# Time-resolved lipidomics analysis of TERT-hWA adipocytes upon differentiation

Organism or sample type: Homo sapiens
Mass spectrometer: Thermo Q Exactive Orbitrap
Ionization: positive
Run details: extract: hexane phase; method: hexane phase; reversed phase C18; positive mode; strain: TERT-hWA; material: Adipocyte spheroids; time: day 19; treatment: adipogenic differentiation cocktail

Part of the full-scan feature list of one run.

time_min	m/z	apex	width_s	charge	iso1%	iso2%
13.90	304.300	5.8e4	156	-	-	-
13.90	268.176	5.2e4	320	-	-	-
13.90	734.629	5.0e4	21	-	-	-
13.90	468.891	4.1e4	75	-	-	-
13.95	717.483	2.0e5	13	-	-	-
13.95	793.614	1.7e5	16	1	54	-
13.95	795.498	1.7e5	13	-	-	-
13.95	637.541	1.4e5	13	-	-	-
13.95	863.486	1.3e5	11	-	-	-
13.95	549.472	1.3e5	13	-	-	-
13.95	724.609	1.3e5	13	-	-	-
13.95	252.181	8.4e4	434	-	-	-
13.95	408.918	7.4e4	404	-	-	-
13.95	752.791	6.5e4	558	-	-	-
13.95	393.288	6.1e4	43	-	-	-
13.95	792.672	5.9e4	16	-	-	-
13.95	794.687	5.8e4	13	-	-	-
13.95	853.454	5.8e4	11	-	-	-
13.95	560.423	5.7e4	147	-	-	-
13.95	377.326	5.7e4	258	-	-	-
13.95	814.662	5.3e4	13	-	-	-
13.95	299.258	4.8e4	180	-	-	-
13.95	615.487	4.8e4	24	-	-	-
13.95	265.180	4.5e4	153	-	-	-
13.99	808.703	1.6e5	22	-	-	-
13.99	770.648	1.4e5	13	-	-	-
13.99	441.788	1.0e5	184	-	-	-
13.99	744.500	7.6e4	13	-	-	-
13.99	695.599	6.9e4	35	-	-	-
13.99	272.259	5.5e4	660	-	-	-
13.99	937.674	5.3e4	13	-	-	-
13.99	384.347	5.0e4	67	-	-	-
13.99	288.217	4.5e4	242	-	-	-
13.99	319.284	4.3e4	24	-	-	-
13.99	271.227	3.8e4	48	-	-	-
14.04	740.639	1.8e5	19	1	60	-
14.04	355.283	1.1e5	16	-	-	-
14.04	642.569	9.8e4	13	-	-	-
14.04	456.230	5.2e4	244	-	-	-
14.08	745.594	1.6e5	22	1	52	-
14.08	332.206	5.1e4	11	-	-	-
14.08	974.813	5.0e4	104	-	-	-
14.08	332.916	5.0e4	435	-	-	-
14.08	286.201	4.3e4	24	-	-	-
14.08	417.378	4.1e4	40	-	-	-
14.08	672.526	3.5e4	22	-	-	-
14.13	346.010	5.9e4	308	-	-	-
14.13	672.778	4.8e4	62	-	-	-
14.13	252.217	4.6e4	144	-	-	-
14.13	389.346	4.2e4	38	-	-	-
14.17	888.766	5.1e4	11	-	-	-
14.17	368.872	3.9e4	11	-	-	-
14.22	685.436	2.4e5	72	-	-	-
14.22	351.100	2.0e5	72	-	-	-
14.22	694.598	9.3e4	51	-	-	-
14.22	732.613	8.1e4	19	-	-	-
14.22	699.554	6.4e4	22	-	-	-
14.22	538.800	5.3e4	56	-	-	-
14.22	438.349	4.9e4	110	-	-	-
14.22	276.119	4.8e4	330	-	-	-
14.22	283.151	4.2e4	46	-	-	-
14.22	409.272	4.1e4	38	-	-	-
14.22	332.840	3.8e4	30	-	-	-
14.26	701.410	1.5e5	46	1	46	-
14.26	746.541	1.1e5	11	-	-	-
14.26	780.591	9.9e4	27	-	-	-
14.26	606.788	4.8e4	685	-	-	-
14.26	631.491	4.5e4	22	-	-	-
14.31	264.929	7.7e4	687	-	-	-
14.31	454.293	4.8e4	51	-	-	-
14.31	267.121	4.3e4	56	-	-	-
14.36	554.463	1.0e5	54	-	-	-
14.36	514.876	4.8e4	451	-	-	-
14.36	269.075	4.5e4	48	-	-	-
14.36	308.207	3.4e4	19	-	-	-
14.40	442.303	4.8e4	46	-	-	-
14.44	802.606	1.9e5	13	1	47	-
14.44	807.561	1.8e5	13	1	57	-
14.44	352.234	3.9e4	35	-	-	-
14.44	326.342	3.7e4	27	-	-	-
14.44	311.147	3.6e4	48	-	-	-
14.44	324.237	3.5e4	19	-	-	-
14.44	421.889	3.4e4	24	-	-	-
14.44	286.274	3.2e4	21	-	-	-
14.49	689.512	1.5e5	21	1	43	-
14.49	571.437	8.1e4	59	-	-	-
14.49	697.619	7.3e4	19	-	-	-
14.49	271.033	6.6e4	48	-	-	-
14.49	399.178	4.0e4	35	-	-	-
14.53	806.610	1.6e5	13	1	65	-
14.53	783.533	1.3e5	13	-	-	-
14.53	335.175	5.0e4	59	-	-	-
14.53	643.572	4.3e4	11	-	-	-
14.53	328.321	4.1e4	24	-	-	-
14.53	288.181	4.1e4	35	-	-	-
14.53	615.488	3.8e4	24	-	-	-
14.58	359.859	3.8e4	32	-	-	-
14.62	857.664	2.1e5	16	1	52	-
14.62	674.775	4.5e4	48	-	-	-
14.62	332.206	4.3e4	35	-	-	-
14.75	394.302	4.8e4	40	-	-	-
14.75	631.811	4.0e4	35	-	-	-
14.75	308.207	3.9e4	11	-	-	-
14.75	378.358	3.8e4	32	-	-	-
14.75	276.217	3.4e4	21	-	-	-
14.80	831.648	8.3e4	16	1	53	-
14.80	645.544	8.1e4	11	-	-	-
14.80	800.306	7.6e4	11	-	-	-
14.80	855.648	7.3e4	32	-	-	-
14.80	640.588	5.3e4	19	-	-	-
14.80	349.060	5.2e4	145	-	-	-
14.80	284.994	4.2e4	46	-	-	-
14.84	787.643	6.3e4	16	-	-	-
14.84	391.108	4.6e4	247	-	-	-
14.84	429.261	4.1e4	35	-	-	-
14.84	385.235	4.0e4	40	-	-	-
14.89	865.690	1.3e5	48	1	62	-
14.89	694.719	1.1e5	21	1	44	-
14.89	495.835	4.8e4	70	-	-	-
14.89	782.687	4.6e4	13	-	-	-
14.89	563.822	4.3e4	61	-	-	-
14.93	755.561	1.9e5	11	-	-	-
14.93	251.163	4.7e4	263	-	-	-
14.98	762.661	1.9e5	13	1	54	-
14.98	808.703	1.5e5	40	1	52	-
14.98	813.659	1.4e5	37	1	54	-
14.98	860.734	1.1e5	48	1	75	-
14.98	619.528	1.1e5	16	-	-	-
14.98	614.573	7.6e4	11	-	-	-
14.98	329.230	6.0e4	291	-	-	-
14.98	402.358	4.1e4	104	-	-	-
15.02	549.488	1.8e5	11	-	-	-
15.02	411.347	1.2e5	13	-	-	-
15.02	682.678	8.1e4	24	-	-	-
15.02	665.572	7.0e4	21	-	-	-
15.02	562.521	5.1e4	64	-	-	-
15.07	1078.835	1.4e5	29	-	-	-
15.07	687.616	1.2e5	29	-	-	-
15.07	798.683	6.6e4	21	-	-	-
15.07	300.217	5.3e4	266	-	-	-
15.07	563.370	4.0e4	16	-	-	-
15.11	322.223	4.9e4	131	-	-	-
15.11	272.222	4.6e4	62	-	-	-
15.11	265.180	4.3e4	51	-	-	-
15.15	434.781	4.9e4	59	-	-	-
15.20	310.913	5.7e4	303	-	-	-
15.20	304.300	4.6e4	29	-	-	-
15.24	682.537	2.3e5	24	1	47	-
15.24	682.551	2.3e5	24	-	-	-
15.24	760.646	1.9e5	16	1	43	-
15.24	1077.832	1.8e5	29	-	-	-
15.24	687.492	1.3e5	27	-	-	-
15.24	821.647	1.0e5	27	-	-	-
15.24	687.505	1.0e5	27	-	-	-
15.24	750.794	8.8e4	579	-	-	-
15.24	765.603	7.8e4	13	-	-	-
15.24	436.871	5.7e4	24	-	-	-
15.24	682.486	5.5e4	24	-	-	-
15.29	577.519	9.1e4	11	-	-	-
15.29	308.207	4.8e4	51	-	-	-
15.33	722.629	1.7e5	16	1	54	-
15.33	332.916	4.8e4	43	-	-	-
15.33	812.730	4.1e4	16	-	-	-
15.38	393.288	5.8e4	88	-	-	-
15.38	400.233	4.7e4	37	-	-	-
15.42	383.315	2.1e5	24	-	-	-
15.42	726.659	8.7e4	21	-	-	-
15.42	285.298	5.0e4	407	-	-	-
15.42	448.351	4.0e4	24	-	-	-
15.47	670.599	1.9e5	35	1	43	-
15.47	740.676	1.3e5	19	-	-	-
15.47	821.516	1.1e5	13	-	-	-
15.47	698.624	9.2e4	40	-	-	-
15.47	1051.816	8.8e4	13	-	-	-
15.47	263.082	4.2e4	53	-	-	-
15.51	514.876	4.1e4	32	-	-	-
15.55	641.838	7.2e4	579	-	-	-
15.55	896.797	6.0e4	375	-	-	-
15.55	289.141	4.4e4	19	-	-	-
15.55	583.597	4.4e4	24	-	-	-
15.55	557.446	4.3e4	102	-	-	-
15.55	303.290	4.1e4	37	-	-	-
15.60	717.544	1.2e5	21	1	44	-
15.60	755.561	1.1e5	13	-	-	-
15.60	779.530	1.1e5	11	-	-	-
15.60	446.888	7.4e4	563	-	-	-
15.60	578.543	4.9e4	35	-	-	-
15.60	964.786	4.0e4	19	-	-	-
15.64	774.574	1.3e5	11	-	-	-
15.64	850.750	4.5e4	13	-	-	-
15.64	290.867	4.4e4	24	-	-	-
15.69	675.555	6.5e4	27	-	-	-
15.69	271.033	5.2e4	43	-	-	-
15.69	847.739	5.0e4	21	-	-	-
15.73	773.606	1.3e5	11	-	-	-
15.73	796.682	9.0e4	11	-	-	-
15.73	442.303	5.7e4	83	-	-	-
15.78	434.781	4.8e4	37	-	-	-
15.78	272.222	4.4e4	24	-	-	-
15.78	285.131	4.0e4	19	-	-	-
